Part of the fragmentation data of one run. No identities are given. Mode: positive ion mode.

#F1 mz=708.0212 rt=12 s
mz:645.0089 ab:100 | mz:644.0076 ab:89 | mz:705.9747 ab:35 | mz:646.0181 ab:34 | mz:602.0198 ab:27 | mz:276.9810 ab:17 | mz:362.8923 ab:15 | mz:214.9107 ab:15 | mz:622.0149 ab:12 | mz:288.9192 ab:12 | mz:642.4006 ab:12 | mz:591.9465 ab:11 | mz:589.9506 ab:11 | mz:414.8462 ab:10

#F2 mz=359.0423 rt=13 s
mz:359.0435 ab:100 | mz:269.0495 ab:21 | mz:301.0385 ab:5 | mz:287.0593 ab:4 | mz:199.9898 ab:4 | mz:204.0236 ab:3 | mz:315.0528 ab:3 | mz:255.0310 ab:3 | mz:271.0612 ab:3 | mz:257.0460 ab:2 | mz:270.0554 ab:2 | mz:302.0419 ab:2 | mz:243.0298 ab:1 | mz:138.0504 ab:1

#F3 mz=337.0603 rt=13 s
mz:337.0609 ab:100 | mz:204.0248 ab:14 | mz:279.0545 ab:13 | mz:203.0777 ab:6 | mz:203.0522 ab:5 | mz:178.0083 ab:5 | mz:293.0734 ab:4 | mz:217.0581 ab:3 | mz:172.9743 ab:3 | mz:90.9771 ab:2 | mz:295.0381 ab:2 | mz:132.0034 ab:2 | mz:233.0506 ab:2 | mz:280.0599 ab:2

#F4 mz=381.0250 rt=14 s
mz:381.0243 ab:100 | mz:203.0517 ab:76 | mz:199.9901 ab:20 | mz:254.8222 ab:5 | mz:189.0563 ab:5 | mz:149.0179 ab:4 | mz:219.0867 ab:4 | mz:198.8666 ab:4 | mz:216.8875 ab:3 | mz:184.0933 ab:3 | mz:221.0516 ab:3 | mz:322.0404 ab:3 | mz:322.9901 ab:3 | mz:309.0208 ab:3

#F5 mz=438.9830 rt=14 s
mz:403.0067 ab:100 | mz:404.0111 ab:14 | mz:381.0201 ab:12 | mz:396.9974 ab:10 | mz:80.9467 ab:6 | mz:382.0149 ab:6 | mz:261.0067 ab:5 | mz:405.0102 ab:5 | mz:402.9427 ab:3 | mz:436.9309 ab:3 | mz:390.9386 ab:3 | mz:390.9806 ab:3 | mz:222.8786 ab:3 | mz:261.0436 ab:2

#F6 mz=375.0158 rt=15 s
mz:375.0127 ab:100 | mz:80.9473 ab:11 | mz:285.0229 ab:7 | mz:331.0276 ab:5 | mz:191.0417 ab:5 | mz:203.0556 ab:4 | mz:349.0390 ab:4 | mz:331.0589 ab:4 | mz:358.0376 ab:3 | mz:357.0060 ab:3 | mz:338.9804 ab:3 | mz:207.0493 ab:3 | mz:286.0216 ab:3 | mz:178.0286 ab:3

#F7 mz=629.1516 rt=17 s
mz:337.0618 ab:100 | mz:338.0643 ab:13 | mz:315.0798 ab:12 | mz:629.1489 ab:7 | mz:339.0663 ab:3 | mz:204.0241 ab:2

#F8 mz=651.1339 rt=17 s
mz:315.0790 ab:100 | mz:359.0434 ab:71 | mz:651.1328 ab:32 | mz:316.0835 ab:15 | mz:360.0472 ab:11 | mz:269.0474 ab:5 | mz:317.0838 ab:4 | mz:403.0060 ab:2 | mz:337.0622 ab:2 | mz:203.0521 ab:2 | mz:301.0352 ab:2

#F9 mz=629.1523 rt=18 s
mz:337.0615 ab:100 | mz:338.0636 ab:12 | mz:315.0808 ab:11 | mz:629.1533 ab:9 | mz:339.0596 ab:2

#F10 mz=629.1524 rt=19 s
mz:337.0612 ab:100 | mz:315.0793 ab:14 | mz:338.0640 ab:13 | mz:629.1509 ab:9 | mz:339.0685 ab:2

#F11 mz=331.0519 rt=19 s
mz:331.0531 ab:100 | mz:305.0680 ab:13 | mz:243.0656 ab:9 | mz:287.0515 ab:6 | mz:225.0497 ab:6 | mz:306.0635 ab:4 | mz:181.0690 ab:4 | mz:199.0754 ab:3 | mz:288.0645 ab:2 | mz:172.0260 ab:2 | mz:179.0485 ab:2 | mz:231.0632 ab:2 | mz:292.9240 ab:2 | mz:269.0496 ab:2

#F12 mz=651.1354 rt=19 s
mz:315.0797 ab:100 | mz:359.0435 ab:68 | mz:651.1351 ab:27 | mz:316.0815 ab:13 | mz:360.0446 ab:10 | mz:269.0489 ab:5 | mz:301.0392 ab:3 | mz:361.0347 ab:3 | mz:317.0807 ab:2

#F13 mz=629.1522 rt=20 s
mz:337.0617 ab:100 | mz:338.0627 ab:13 | mz:315.0809 ab:12 | mz:629.1524 ab:8 | mz:339.0688 ab:3 | mz:316.0797 ab:3

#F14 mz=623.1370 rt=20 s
mz:331.0492 ab:100 | mz:540.0056 ab:28 | mz:623.1348 ab:23 | mz:477.9864 ab:18 | mz:349.0561 ab:14 | mz:332.0527 ab:14 | mz:337.0590 ab:9 | mz:333.0563 ab:8 | mz:331.9546 ab:7 | mz:289.9447 ab:7 | mz:558.0193 ab:7 | mz:287.0542 ab:7 | mz:413.9775 ab:6 | mz:455.9800 ab:6

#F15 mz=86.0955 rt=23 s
mz:86.0950 ab:100 | mz:85.9370 ab:5

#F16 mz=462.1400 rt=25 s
mz:331.0498 ab:100 | mz:269.0446 ab:13 | mz:359.0438 ab:13 | mz:176.0611 ab:12 | mz:307.0825 ab:12 | mz:330.0718 ab:10 | mz:305.0680 ab:10 | mz:242.0712 ab:9 | mz:350.0584 ab:9 | mz:294.9944 ab:8 | mz:333.0492 ab:8 | mz:287.0466 ab:8 | mz:127.9983 ab:7 | mz:330.9921 ab:7

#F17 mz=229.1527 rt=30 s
mz:225.0318 ab:100 | mz:156.0698 ab:70 | mz:211.1659 ab:70 | mz:207.0204 ab:64

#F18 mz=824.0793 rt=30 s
mz:644.0136 ab:100 | mz:645.0127 ab:43 | mz:203.0518 ab:33 | mz:315.0805 ab:31 | mz:147.1220 ab:18 | mz:434.9770 ab:12 | mz:638.8618 ab:11 | mz:205.0595 ab:10 | mz:661.0793 ab:10 | mz:643.7889 ab:10 | mz:438.7433 ab:9 | mz:523.0684 ab:9 | mz:316.0776 ab:8 | mz:337.0690 ab:8

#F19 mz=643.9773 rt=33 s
mz:353.0294 ab:100 | mz:355.0515 ab:70 | mz:181.0857 ab:47 | mz:480.9095 ab:47 | mz:358.0025 ab:44 | mz:315.0760 ab:38 | mz:371.0315 ab:36 | mz:396.9883 ab:34 | mz:280.8347 ab:33 | mz:337.0582 ab:33 | mz:561.1379 ab:29 | mz:549.1202 ab:25 | mz:432.9013 ab:24 | mz:574.9750 ab:22

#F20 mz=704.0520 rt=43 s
mz:644.0134 ab:100 | mz:645.0197 ab:27 | mz:646.0184 ab:13 | mz:622.0428 ab:6 | mz:83.0222 ab:4 | mz:375.0161 ab:4 | mz:643.8342 ab:4 | mz:468.8401 ab:4 | mz:583.4283 ab:3 | mz:188.0472 ab:3 | mz:210.0453 ab:3 | mz:566.1142 ab:3 | mz:211.0560 ab:3 | mz:536.8079 ab:3

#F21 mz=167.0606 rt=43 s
mz:120.0799 ab:100 | mz:121.0834 ab:13 | mz:149.0628 ab:2 | mz:131.0483 ab:2

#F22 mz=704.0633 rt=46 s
mz:644.0134 ab:100 | mz:644.9980 ab:14 | mz:646.0117 ab:12 | mz:590.9617 ab:5 | mz:643.9366 ab:5 | mz:617.4249 ab:5 | mz:643.0298 ab:4 | mz:554.7213 ab:4 | mz:556.7404 ab:4 | mz:644.9392 ab:4 | mz:210.0521 ab:4 | mz:537.9177 ab:4 | mz:588.9738 ab:4 | mz:359.0297 ab:4

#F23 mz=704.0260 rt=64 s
mz:644.0120 ab:100 | mz:645.0165 ab:49 | mz:86.0974 ab:10 | mz:500.7779 ab:7 | mz:622.0491 ab:7 | mz:643.4536 ab:7 | mz:601.9124 ab:6 | mz:602.0506 ab:6 | mz:263.9935 ab:5 | mz:514.8521 ab:5 | mz:84.0788 ab:5 | mz:132.9828 ab:5 | mz:545.8282 ab:5 | mz:557.0030 ab:5

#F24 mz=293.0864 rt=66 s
mz:160.0603 ab:100 | mz:132.0652 ab:11 | mz:165.1980 ab:7 | mz:248.0948 ab:5 | mz:262.9095 ab:5 | mz:275.2002 ab:5 | mz:190.0130 ab:4 | mz:134.1148 ab:3

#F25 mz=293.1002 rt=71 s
mz:160.0595 ab:100 | mz:132.0665 ab:31 | mz:161.0640 ab:18 | mz:158.9652 ab:11 | mz:231.2094 ab:11 | mz:247.0831 ab:9 | mz:212.9561 ab:8 | mz:235.0790 ab:5

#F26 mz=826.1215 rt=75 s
mz:622.0325 ab:100 | mz:205.0995 ab:49 | mz:644.0099 ab:48 | mz:188.0721 ab:17 | mz:623.0382 ab:14 | mz:175.0345 ab:13 | mz:645.0137 ab:12 | mz:376.3316 ab:12 | mz:210.0457 ab:11 | mz:505.8371 ab:10 | mz:623.9959 ab:10 | mz:229.9808 ab:9 | mz:189.0762 ab:9 | mz:646.0068 ab:9

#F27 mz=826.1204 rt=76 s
mz:622.0292 ab:100 | mz:188.0694 ab:25 | mz:205.0971 ab:22 | mz:623.0259 ab:13 | mz:540.0000 ab:6 | mz:644.0057 ab:6 | mz:437.0065 ab:6 | mz:307.0267 ab:5 | mz:189.0775 ab:4 | mz:705.2963 ab:4 | mz:545.1910 ab:4 | mz:696.9451 ab:4 | mz:207.1071 ab:3 | mz:311.0070 ab:3

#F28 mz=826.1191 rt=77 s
mz:622.0287 ab:100 | mz:205.0949 ab:24 | mz:623.0293 ab:13 | mz:188.0692 ab:10 | mz:189.0741 ab:7 | mz:206.0972 ab:7 | mz:540.0033 ab:6 | mz:621.9612 ab:4 | mz:373.9678 ab:3 | mz:175.0340 ab:2 | mz:242.9221 ab:2 | mz:645.0339 ab:2 | mz:647.0690 ab:2 | mz:803.1217 ab:2

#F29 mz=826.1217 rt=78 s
mz:622.0289 ab:100 | mz:205.0962 ab:22 | mz:188.0721 ab:14 | mz:623.0421 ab:10 | mz:206.1040 ab:4 | mz:203.0512 ab:3 | mz:621.9446 ab:3 | mz:189.0715 ab:3 | mz:624.0531 ab:3 | mz:146.0586 ab:2 | mz:557.9990 ab:2

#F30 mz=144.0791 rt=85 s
mz:144.0807 ab:100 | mz:84.9574 ab:6 | mz:79.0172 ab:5 | mz:118.0643 ab:4 | mz:83.0204 ab:3 | mz:85.9621 ab:3 | mz:127.0526 ab:3

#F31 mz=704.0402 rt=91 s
mz:644.0086 ab:100 | mz:645.0206 ab:24 | mz:83.0198 ab:5 | mz:521.7460 ab:5 | mz:643.9391 ab:4 | mz:647.0163 ab:4 | mz:606.8552 ab:4 | mz:434.9857 ab:4 | mz:538.0032 ab:4 | mz:599.9901 ab:4 | mz:544.5978 ab:4 | mz:84.0788 ab:3 | mz:456.9465 ab:3 | mz:595.8226 ab:3

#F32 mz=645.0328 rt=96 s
mz:201.0225 ab:100 | mz:376.0506 ab:87 | mz:442.1188 ab:82 | mz:534.7447 ab:80 | mz:216.0859 ab:73 | mz:315.8572 ab:70 | mz:474.8957 ab:60 | mz:516.9155 ab:57

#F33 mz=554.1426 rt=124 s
mz:214.0563 ab:100 | mz:195.0201 ab:31 | mz:196.0404 ab:24 | mz:388.8798 ab:14 | mz:341.0881 ab:13 | mz:348.9666 ab:12 | mz:152.0753 ab:12 | mz:305.1775 ab:12 | mz:360.1185 ab:12 | mz:183.0853 ab:11 | mz:138.0881 ab:11 | mz:180.0586 ab:11 | mz:216.0542 ab:11 | mz:447.0019 ab:11

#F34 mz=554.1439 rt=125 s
mz:214.0559 ab:100 | mz:195.0207 ab:25 | mz:215.0557 ab:16 | mz:152.0699 ab:14 | mz:422.9323 ab:10 | mz:494.9556 ab:10 | mz:171.0101 ab:9 | mz:345.0031 ab:9 | mz:165.0641 ab:9 | mz:167.0885 ab:8 | mz:281.0000 ab:7 | mz:196.0428 ab:7 | mz:184.0757 ab:7 | mz:185.1046 ab:7

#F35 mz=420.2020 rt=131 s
mz:420.2037 ab:100 | mz:244.1694 ab:23 | mz:201.1248 ab:7 | mz:245.1742 ab:4 | mz:199.1135 ab:4 | mz:227.1427 ab:3 | mz:157.0643 ab:2 | mz:271.0675 ab:1 | mz:197.9484 ab:1 | mz:215.1479 ab:1 | mz:246.1756 ab:1 | mz:320.9957 ab:1 | mz:301.1254 ab:1 | mz:302.8209 ab:1

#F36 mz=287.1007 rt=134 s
mz:287.1017 ab:100 | mz:103.0758 ab:16 | mz:123.0494 ab:16 | mz:242.0845 ab:13 | mz:270.0662 ab:12 | mz:193.0938 ab:10 | mz:176.9906 ab:9

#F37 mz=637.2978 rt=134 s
mz:637.2969 ab:100 | mz:258.1853 ab:29 | mz:259.1906 ab:23 | mz:204.0735 ab:11 | mz:441.9213 ab:8 | mz:118.9723 ab:8 | mz:434.2237 ab:8 | mz:402.8362 ab:7 | mz:507.0549 ab:7 | mz:514.8632 ab:7 | mz:602.0162 ab:7 | mz:203.1232 ab:6 | mz:251.0873 ab:6 | mz:577.0184 ab:6

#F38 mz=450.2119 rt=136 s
mz:450.2165 ab:100 | mz:274.1739 ab:42 | mz:275.1805 ab:21 | mz:180.9723 ab:12 | mz:107.9642 ab:11 | mz:134.0668 ab:11 | mz:236.9208 ab:11 | mz:254.9911 ab:11 | mz:251.0480 ab:10 | mz:405.2857 ab:10 | mz:278.0196 ab:10 | mz:148.8635 ab:9 | mz:445.5217 ab:9 | mz:257.1716 ab:9

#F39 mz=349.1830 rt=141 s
mz:349.1826 ab:100 | mz:226.9651 ab:16 | mz:304.0169 ab:14 | mz:281.0000 ab:11 | mz:347.1748 ab:8 | mz:286.0035 ab:8 | mz:251.0740 ab:7 | mz:132.1037 ab:6 | mz:282.0026 ab:6 | mz:175.0166 ab:6 | mz:116.0755 ab:5 | mz:283.1506 ab:5 | mz:83.0856 ab:5 | mz:198.9919 ab:5

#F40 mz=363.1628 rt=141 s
mz:363.1615 ab:100 | mz:265.0171 ab:12 | mz:147.0054 ab:11 | mz:317.0971 ab:9 | mz:166.8631 ab:9 | mz:301.9802 ab:8 | mz:276.0757 ab:7 | mz:244.8844 ab:7 | mz:335.1837 ab:7 | mz:339.2095 ab:6 | mz:232.9916 ab:5

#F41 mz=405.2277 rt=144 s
mz:86.0956 ab:100 | mz:288.2033 ab:85 | mz:159.0914 ab:46 | mz:129.0998 ab:34 | mz:130.0665 ab:24 | mz:403.2354 ab:21 | mz:289.2109 ab:20 | mz:345.2015 ab:17 | mz:175.1178 ab:17 | mz:158.0880 ab:15 | mz:355.1895 ab:15 | mz:359.4414 ab:14 | mz:402.2903 ab:12 | mz:394.7050 ab:12

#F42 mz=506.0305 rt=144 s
mz:506.0333 ab:100 | mz:159.0895 ab:20 | mz:488.3254 ab:16 | mz:459.2466 ab:16 | mz:129.1011 ab:14 | mz:170.0581 ab:13 | mz:324.1490 ab:12 | mz:288.2029 ab:12 | mz:480.0091 ab:10 | mz:175.0678 ab:10 | mz:379.2417 ab:9 | mz:450.2608 ab:8 | mz:502.0330 ab:8 | mz:216.1253 ab:8

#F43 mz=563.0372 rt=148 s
mz:293.0149 ab:100 | mz:478.9086 ab:13 | mz:560.9802 ab:12 | mz:156.0103 ab:12 | mz:353.8240 ab:12 | mz:542.2758 ab:12 | mz:503.0199 ab:10 | mz:314.9924 ab:10 | mz:271.0312 ab:10 | mz:506.5253 ab:8 | mz:135.0046 ab:8 | mz:560.7779 ab:8 | mz:371.0265 ab:7 | mz:460.9918 ab:7

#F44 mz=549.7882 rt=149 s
mz:549.7858 ab:100 | mz:175.1178 ab:7 | mz:324.1378 ab:7 | mz:325.1451 ab:6 | mz:453.1873 ab:6 | mz:271.0303 ab:5 | mz:110.0700 ab:4 | mz:111.0757 ab:4 | mz:387.0171 ab:4 | mz:476.8148 ab:3 | mz:489.3151 ab:3 | mz:289.0280 ab:3 | mz:296.1409 ab:3 | mz:537.5417 ab:3

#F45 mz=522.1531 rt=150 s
mz:522.1522 ab:100 | mz:346.1195 ab:37 | mz:355.1366 ab:13 | mz:344.1071 ab:12 | mz:374.0969 ab:12 | mz:175.1171 ab:11 | mz:312.7121 ab:10 | mz:498.6082 ab:10 | mz:369.1043 ab:9 | mz:375.1107 ab:9 | mz:458.9811 ab:9 | mz:489.1857 ab:8 | mz:371.9120 ab:8 | mz:490.1832 ab:7

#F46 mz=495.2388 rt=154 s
mz:495.2397 ab:100 | mz:355.0260 ab:11 | mz:437.2345 ab:10 | mz:392.9031 ab:9 | mz:209.0197 ab:9 | mz:338.9191 ab:8 | mz:226.1023 ab:7 | mz:373.1425 ab:7 | mz:326.9564 ab:7 | mz:330.1341 ab:7 | mz:317.1070 ab:6 | mz:354.9287 ab:6 | mz:367.0159 ab:6 | mz:433.1980 ab:5

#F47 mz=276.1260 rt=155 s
mz:276.1275 ab:100 | mz:259.0915 ab:15 | mz:212.1074 ab:11 | mz:154.1184 ab:9 | mz:258.1149 ab:7 | mz:230.1230 ab:5 | mz:100.9281 ab:5 | mz:241.0363 ab:4 | mz:145.0865 ab:4 | mz:169.0678 ab:4 | mz:213.0944 ab:4 | mz:223.0687 ab:4 | mz:133.0134 ab:3 | mz:132.0110 ab:3

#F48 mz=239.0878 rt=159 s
mz:239.0881 ab:100 | mz:192.1035 ab:12 | mz:165.0056 ab:6 | mz:217.0568 ab:6 | mz:222.1466 ab:5 | mz:193.1031 ab:4 | mz:205.1184 ab:4

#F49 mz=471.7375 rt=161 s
mz:132.1022 ab:100 | mz:324.1465 ab:47 | mz:86.0954 ab:39 | mz:411.1695 ab:24 | mz:397.1819 ab:21 | mz:377.1529 ab:19 | mz:296.1491 ab:19 | mz:262.1246 ab:18 | mz:362.8876 ab:17 | mz:246.1954 ab:15 | mz:161.0189 ab:14 | mz:454.3543 ab:14 | mz:201.1310 ab:14 | mz:243.7649 ab:14

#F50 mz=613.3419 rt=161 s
mz:613.3366 ab:100 | mz:332.9417 ab:14 | mz:577.4130 ab:12 | mz:575.3011 ab:11 | mz:535.0090 ab:11 | mz:206.9265 ab:11 | mz:611.2532 ab:10 | mz:573.7988 ab:9 | mz:577.3364 ab:9 | mz:386.8137 ab:9 | mz:440.2038 ab:9 | mz:366.0523 ab:9 | mz:482.7632 ab:9 | mz:482.9254 ab:9

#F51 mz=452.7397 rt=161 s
mz:435.3340 ab:100 | mz:451.2090 ab:75 | mz:387.2463 ab:71 | mz:218.1443 ab:67 | mz:341.0269 ab:66 | mz:426.0575 ab:61 | mz:259.1718 ab:57 | mz:396.8630 ab:57 | mz:312.6656 ab:54 | mz:363.2793 ab:54 | mz:343.0117 ab:52 | mz:385.9445 ab:52 | mz:194.1231 ab:51 | mz:313.1884 ab:49

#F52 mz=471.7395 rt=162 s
mz:86.0929 ab:100 | mz:87.0404 ab:52 | mz:397.1792 ab:45 | mz:159.0913 ab:42 | mz:392.9936 ab:42 | mz:132.1023 ab:40 | mz:392.1880 ab:37 | mz:426.0705 ab:37 | mz:429.1952 ab:36 | mz:435.1518 ab:36 | mz:355.1794 ab:34 | mz:413.0351 ab:34 | mz:435.3165 ab:32 | mz:435.0923 ab:30

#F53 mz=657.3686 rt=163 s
mz:657.3645 ab:100 | mz:597.0623 ab:10 | mz:638.8834 ab:9 | mz:528.0739 ab:7 | mz:556.9937 ab:7 | mz:473.0673 ab:6 | mz:339.1092 ab:6 | mz:314.0936 ab:6 | mz:463.8880 ab:6 | mz:563.0876 ab:6 | mz:561.4773 ab:5 | mz:570.8849 ab:5 | mz:542.8705 ab:5 | mz:138.0516 ab:5

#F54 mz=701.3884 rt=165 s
mz:644.0125 ab:100 | mz:645.0148 ab:11 | mz:505.1943 ab:8 | mz:181.0212 ab:6 | mz:596.0598 ab:6 | mz:570.8003 ab:6 | mz:83.0134 ab:6 | mz:168.0705 ab:6 | mz:324.0925 ab:5 | mz:469.9012 ab:5 | mz:299.1345 ab:5 | mz:301.1295 ab:5 | mz:667.8820 ab:5 | mz:668.2752 ab:5

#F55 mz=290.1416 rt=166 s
mz:290.1416 ab:100 | mz:160.0590 ab:31 | mz:272.1338 ab:17 | mz:97.0107 ab:10 | mz:226.1268 ab:10 | mz:194.9791 ab:10 | mz:186.1467 ab:9 | mz:209.1025 ab:9 | mz:104.0192 ab:9 | mz:192.1393 ab:7 | mz:212.8744 ab:7 | mz:132.0638 ab:7 | mz:159.0684 ab:7 | mz:147.1097 ab:7

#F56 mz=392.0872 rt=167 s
mz:392.0904 ab:100 | mz:349.0031 ab:11 | mz:195.0237 ab:10 | mz:360.0193 ab:10 | mz:149.0685 ab:8 | mz:338.9951 ab:8 | mz:135.0044 ab:8 | mz:331.0401 ab:8 | mz:181.0707 ab:7 | mz:278.0352 ab:7 | mz:314.1790 ab:7 | mz:293.1245 ab:6 | mz:221.1168 ab:6 | mz:355.2403 ab:6

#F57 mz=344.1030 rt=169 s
mz:153.1298 ab:100 | mz:250.0411 ab:76 | mz:311.1260 ab:75 | mz:313.1002 ab:75 | mz:135.1095 ab:63 | mz:263.0831 ab:58 | mz:284.0202 ab:54 | mz:314.0564 ab:53 | mz:328.0919 ab:51 | mz:133.9616 ab:44 | mz:303.0762 ab:44 | mz:322.9503 ab:44 | mz:93.0686 ab:39 | mz:342.0758 ab:39

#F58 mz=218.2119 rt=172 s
mz:218.2087 ab:100 | mz:135.1145 ab:11 | mz:139.1104 ab:11 | mz:200.1990 ab:11 | mz:143.9973 ab:10 | mz:156.1748 ab:9 | mz:170.9827 ab:5

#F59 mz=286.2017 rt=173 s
mz:286.2020 ab:100 | mz:85.0286 ab:26 | mz:227.1335 ab:9 | mz:144.1007 ab:3 | mz:228.1247 ab:2 | mz:149.0181 ab:2 | mz:90.9751 ab:2 | mz:216.0635 ab:2 | mz:185.1308 ab:2 | mz:268.1381 ab:2 | mz:224.9340 ab:2 | mz:125.0921 ab:1 | mz:202.8970 ab:1 | mz:161.0149 ab:1

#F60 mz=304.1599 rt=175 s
mz:304.1568 ab:100 | mz:240.1373 ab:36 | mz:223.1140 ab:27 | mz:258.1597 ab:18 | mz:286.1438 ab:15 | mz:147.1115 ab:12 | mz:285.1186 ab:11 | mz:287.1455 ab:10 | mz:280.1610 ab:10 | mz:136.1173 ab:10 | mz:137.0446 ab:10 | mz:203.1498 ab:10 | mz:182.1561 ab:9 | mz:194.9003 ab:9

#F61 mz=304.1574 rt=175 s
mz:304.1561 ab:100 | mz:258.1522 ab:11 | mz:240.1396 ab:9 | mz:242.1444 ab:8 | mz:200.1605 ab:7 | mz:241.1415 ab:6 | mz:223.1171 ab:5 | mz:243.1365 ab:4 | mz:287.1265 ab:4 | mz:185.0964 ab:4 | mz:163.1108 ab:4 | mz:259.1532 ab:4 | mz:185.0193 ab:3 | mz:212.9464 ab:3

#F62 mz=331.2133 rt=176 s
mz:331.2097 ab:100 | mz:241.0977 ab:14 | mz:190.9884 ab:13 | mz:240.0952 ab:9 | mz:295.2127 ab:9 | mz:189.0064 ab:9 | mz:313.2245 ab:9 | mz:151.1153 ab:8 | mz:133.1037 ab:7 | mz:222.0249 ab:7 | mz:301.1207 ab:7 | mz:327.9488 ab:7 | mz:117.9815 ab:7 | mz:227.1749 ab:7

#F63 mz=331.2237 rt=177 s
mz:120.0825 ab:100 | mz:232.9928 ab:100 | mz:271.2095 ab:92 | mz:242.0959 ab:77 | mz:253.1472 ab:73 | mz:261.1123 ab:72 | mz:197.9810 ab:68 | mz:166.9005 ab:65 | mz:99.0798 ab:63 | mz:191.1415 ab:63 | mz:229.0993 ab:63 | mz:273.1062 ab:62 | mz:307.1887 ab:60 | mz:107.0837 ab:57

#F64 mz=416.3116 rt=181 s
mz:416.3169 ab:100 | mz:299.1329 ab:33 | mz:181.0880 ab:14 | mz:300.1388 ab:10 | mz:235.1328 ab:9 | mz:223.0946 ab:9 | mz:235.9644 ab:9 | mz:336.0399 ab:8 | mz:414.1911 ab:8 | mz:186.9239 ab:7 | mz:298.1250 ab:7 | mz:393.8396 ab:7 | mz:218.0796 ab:6 | mz:301.1133 ab:6

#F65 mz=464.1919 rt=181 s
mz:288.1607 ab:100 | mz:464.1939 ab:88 | mz:203.0692 ab:43 | mz:289.1603 ab:16 | mz:412.2767 ab:15 | mz:302.1719 ab:12 | mz:201.1586 ab:11 | mz:204.0731 ab:10 | mz:242.2546 ab:10 | mz:285.1711 ab:10 | mz:329.0953 ab:10 | mz:253.1260 ab:9 | mz:351.9960 ab:9 | mz:145.1018 ab:9

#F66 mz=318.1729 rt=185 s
mz:318.1754 ab:100 | mz:300.1602 ab:32 | mz:272.1623 ab:21 | mz:254.1581 ab:17 | mz:237.1268 ab:13 | mz:214.1812 ab:12 | mz:159.1183 ab:10 | mz:273.1698 ab:10 | mz:301.1673 ab:10 | mz:164.0486 ab:9 | mz:81.0726 ab:8 | mz:135.0016 ab:8 | mz:255.1701 ab:8 | mz:149.0970 ab:7

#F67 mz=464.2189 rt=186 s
mz:464.2120 ab:100 | mz:297.1230 ab:52 | mz:447.2348 ab:35 | mz:288.1623 ab:32 | mz:440.1835 ab:14 | mz:389.0802 ab:12 | mz:145.1052 ab:11 | mz:267.1867 ab:11 | mz:402.9960 ab:11 | mz:173.1304 ab:11 | mz:325.8861 ab:10 | mz:393.0861 ab:10 | mz:143.0835 ab:10 | mz:338.1047 ab:10

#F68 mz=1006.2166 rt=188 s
mz:644.0155 ab:100 | mz:645.0182 ab:19 | mz:779.6995 ab:13 | mz:886.8599 ab:12 | mz:712.6727 ab:9 | mz:654.2568 ab:9 | mz:359.0377 ab:8 | mz:484.2427 ab:8 | mz:607.1927 ab:8 | mz:536.8542 ab:8 | mz:276.7893 ab:8 | mz:830.8903 ab:8 | mz:968.2173 ab:8 | mz:1003.9965 ab:8

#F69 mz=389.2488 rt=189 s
mz:389.2494 ab:100 | mz:162.9721 ab:12 | mz:327.2394 ab:9 | mz:359.6607 ab:9 | mz:347.0512 ab:9 | mz:108.0526 ab:8 | mz:236.9966 ab:5 | mz:353.9536 ab:4 | mz:253.1143 ab:4 | mz:380.9616 ab:4 | mz:198.9789 ab:4

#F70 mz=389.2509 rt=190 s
mz:389.2530 ab:100 | mz:240.0885 ab:8 | mz:229.0455 ab:8 | mz:130.0471 ab:7 | mz:271.1622 ab:7 | mz:325.1975 ab:6 | mz:230.7716 ab:4

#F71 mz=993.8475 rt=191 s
mz:120.0806 ab:100 | mz:273.1538 ab:85 | mz:992.2129 ab:70 | mz:204.0874 ab:60 | mz:989.0047 ab:58 | mz:136.0744 ab:54 | mz:325.1110 ab:54 | mz:990.0650 ab:50 | mz:858.4612 ab:48 | mz:992.2850 ab:48 | mz:927.3100 ab:47 | mz:985.9061 ab:46 | mz:989.2498 ab:46 | mz:987.9349 ab:45

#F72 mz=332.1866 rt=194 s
mz:332.1869 ab:100 | mz:286.1865 ab:28 | mz:251.1522 ab:19 | mz:268.1685 ab:16 | mz:225.1282 ab:10 | mz:139.0583 ab:10 | mz:228.1949 ab:10 | mz:299.2275 ab:8 | mz:252.2003 ab:8 | mz:315.1746 ab:7 | mz:286.9320 ab:7 | mz:314.1776 ab:7 | mz:220.9175 ab:7 | mz:279.0525 ab:7

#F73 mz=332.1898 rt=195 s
mz:332.1873 ab:100 | mz:269.1642 ab:16 | mz:314.1819 ab:14 | mz:228.1878 ab:13 | mz:323.1424 ab:12 | mz:137.0428 ab:12 | mz:268.1698 ab:10 | mz:294.2083 ab:10 | mz:287.0309 ab:10 | mz:290.9428 ab:10 | mz:210.1859 ab:9 | mz:198.0463 ab:9 | mz:261.1913 ab:9 | mz:149.1315 ab:8

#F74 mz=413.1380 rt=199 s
mz:142.9386 ab:100 | mz:160.9500 ab:11 | mz:313.2133 ab:9 | mz:345.0787 ab:8 | mz:179.0131 ab:7 | mz:271.2026 ab:6 | mz:271.1024 ab:6 | mz:199.1153 ab:6 | mz:254.1970 ab:6 | mz:337.1347 ab:5 | mz:356.3067 ab:5 | mz:396.3224 ab:5 | mz:270.1302 ab:5 | mz:157.0171 ab:5

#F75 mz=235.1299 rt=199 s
mz:235.1322 ab:100 | mz:89.0595 ab:13 | mz:105.0348 ab:11 | mz:176.0386 ab:9 | mz:177.0561 ab:8 | mz:228.9520 ab:8 | mz:163.1886 ab:8 | mz:214.9143 ab:5

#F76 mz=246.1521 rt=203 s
mz:246.1544 ab:100 | mz:142.1566 ab:29 | mz:200.1458 ab:20 | mz:229.1180 ab:19 | mz:158.0274 ab:15 | mz:163.0046 ab:14 | mz:231.1261 ab:14 | mz:83.0862 ab:12 | mz:228.2392 ab:12 | mz:181.1787 ab:11 | mz:183.1291 ab:11 | mz:202.1382 ab:11 | mz:82.0738 ab:11 | mz:87.0251 ab:10

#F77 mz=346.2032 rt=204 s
mz:346.2045 ab:100 | mz:328.1934 ab:25 | mz:283.1945 ab:20 | mz:257.1067 ab:14 | mz:127.0789 ab:13 | mz:213.1711 ab:12 | mz:97.0102 ab:12 | mz:265.1574 ab:10 | mz:259.0774 ab:10 | mz:225.2074 ab:9 | mz:224.1983 ab:9 | mz:300.1998 ab:9 | mz:282.1898 ab:9 | mz:329.1735 ab:8

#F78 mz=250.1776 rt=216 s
mz:250.1763 ab:100 | mz:123.0789 ab:7 | mz:221.1208 ab:6 | mz:235.1269 ab:6 | mz:153.0560 ab:5 | mz:173.1475 ab:5 | mz:231.1299 ab:5 | mz:244.9594 ab:5 | mz:80.9435 ab:4 | mz:247.8758 ab:4 | mz:201.0095 ab:4

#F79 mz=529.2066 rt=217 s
mz:529.2035 ab:100 | mz:353.1711 ab:21 | mz:355.1887 ab:8 | mz:354.1747 ab:8 | mz:442.7780 ab:6 | mz:307.1689 ab:6 | mz:86.0972 ab:6 | mz:384.8667 ab:6 | mz:492.2675 ab:5 | mz:185.1302 ab:5 | mz:372.1854 ab:4 | mz:177.9426 ab:4 | mz:371.1753 ab:4 | mz:135.1171 ab:4

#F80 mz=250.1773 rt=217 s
mz:250.1762 ab:100 | mz:132.9872 ab:14 | mz:83.0179 ab:10 | mz:211.1642 ab:8 | mz:190.8639 ab:6

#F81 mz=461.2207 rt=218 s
mz:285.1870 ab:100 | mz:267.1765 ab:57 | mz:215.1070 ab:29 | mz:268.1790 ab:17 | mz:243.1420 ab:16 | mz:396.1184 ab:15 | mz:422.6639 ab:14 | mz:459.2320 ab:13 | mz:286.1750 ab:13 | mz:393.8672 ab:12 | mz:445.1826 ab:11 | mz:174.0610 ab:11 | mz:217.0667 ab:11 | mz:302.0212 ab:11

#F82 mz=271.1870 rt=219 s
mz:271.1873 ab:100 | mz:255.1595 ab:11 | mz:195.1367 ab:10 | mz:253.1805 ab:6 | mz:225.1861 ab:4 | mz:151.1382 ab:4 | mz:160.0503 ab:4 | mz:255.1918 ab:4 | mz:123.0786 ab:3 | mz:95.0878 ab:3 | mz:213.1892 ab:3

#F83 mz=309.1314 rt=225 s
mz:309.1304 ab:100 | mz:307.1864 ab:31 | mz:83.0882 ab:7 | mz:250.9923 ab:6 | mz:80.9454 ab:5 | mz:300.1348 ab:5 | mz:240.1140 ab:5 | mz:81.0661 ab:5 | mz:288.1503 ab:5 | mz:266.8741 ab:4 | mz:255.0398 ab:4 | mz:211.9629 ab:4 | mz:227.0847 ab:4 | mz:141.0172 ab:4

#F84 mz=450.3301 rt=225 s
mz:414.3014 ab:100 | mz:415.3033 ab:30 | mz:432.3128 ab:20 | mz:339.2650 ab:15 | mz:158.0809 ab:11 | mz:321.2544 ab:8 | mz:340.2705 ab:6 | mz:215.1770 ab:5 | mz:433.3201 ab:4 | mz:266.1746 ab:4 | mz:416.3182 ab:4 | mz:306.2012 ab:4 | mz:229.1548 ab:3 | mz:177.1247 ab:3

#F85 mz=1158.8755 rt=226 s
mz:416.2120 ab:100 | mz:417.2214 ab:33 | mz:1138.6619 ab:22 | mz:414.2996 ab:19 | mz:1017.5286 ab:19 | mz:1115.6106 ab:17 | mz:251.0992 ab:16 | mz:513.2640 ab:16 | mz:248.1257 ab:15 | mz:270.1490 ab:15 | mz:1144.8485 ab:15 | mz:120.0802 ab:15 | mz:1115.2961 ab:15 | mz:187.1082 ab:14

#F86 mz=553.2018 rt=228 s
mz:553.2064 ab:100 | mz:377.1693 ab:41 | mz:221.0078 ab:19 | mz:389.1810 ab:14 | mz:299.1527 ab:13 | mz:476.3132 ab:13 | mz:495.2822 ab:13 | mz:513.1939 ab:13 | mz:537.2338 ab:13 | mz:439.0553 ab:11 | mz:494.2758 ab:11 | mz:210.0405 ab:11 | mz:331.1580 ab:10 | mz:380.2440 ab:10

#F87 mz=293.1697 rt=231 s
mz:257.0687 ab:100 | mz:275.9833 ab:72 | mz:245.1205 ab:65 | mz:132.0677 ab:61 | mz:273.1550 ab:56 | mz:102.0547 ab:55 | mz:160.0395 ab:51 | mz:221.1251 ab:51 | mz:291.1892 ab:48 | mz:153.0639 ab:46 | mz:197.1563 ab:46 | mz:239.2086 ab:45 | mz:160.0673 ab:41 | mz:239.0120 ab:41

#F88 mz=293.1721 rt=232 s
mz:293.1731 ab:100 | mz:247.0183 ab:7 | mz:207.1356 ab:5 | mz:235.0181 ab:5 | mz:291.1920 ab:5 | mz:212.9781 ab:4 | mz:179.8604 ab:3 | mz:271.1473 ab:3

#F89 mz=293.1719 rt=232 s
mz:293.1729 ab:100 | mz:243.0228 ab:10 | mz:114.0520 ab:7 | mz:257.9929 ab:7 | mz:263.1106 ab:7 | mz:256.9447 ab:6 | mz:180.1011 ab:6 | mz:267.9801 ab:6 | mz:291.1840 ab:5 | mz:123.0747 ab:4 | mz:275.8629 ab:4

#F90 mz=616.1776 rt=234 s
mz:616.1778 ab:100 | mz:476.0009 ab:19 | mz:413.9741 ab:16 | mz:381.2347 ab:13 | mz:501.2018 ab:13 | mz:269.9317 ab:10 | mz:383.3186 ab:10 | mz:416.9565 ab:10 | mz:477.9908 ab:10 | mz:614.2072 ab:10 | mz:542.6334 ab:10 | mz:275.0932 ab:10 | mz:559.1051 ab:10 | mz:228.9135 ab:9

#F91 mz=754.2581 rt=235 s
mz:299.1386 ab:100 | mz:584.2615 ab:82 | mz:585.2603 ab:39 | mz:450.1111 ab:36 | mz:300.1411 ab:25 | mz:468.1251 ab:22 | mz:286.1345 ab:21 | mz:438.1161 ab:11 | mz:736.2651 ab:11 | mz:586.2755 ab:9 | mz:511.2258 ab:7 | mz:737.2543 ab:7 | mz:211.0825 ab:6 | mz:317.0927 ab:5

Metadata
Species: Homo sapiens
Acquired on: maXis
Preparation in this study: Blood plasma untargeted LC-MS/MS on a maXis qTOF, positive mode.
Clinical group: before antibiotics
Treatment: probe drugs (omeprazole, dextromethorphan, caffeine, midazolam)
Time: 300 min after dosing
Material: blood plasma
Method: LC-MS/MS positive mode maXis
Study: INN - Drug Metabolism Blood
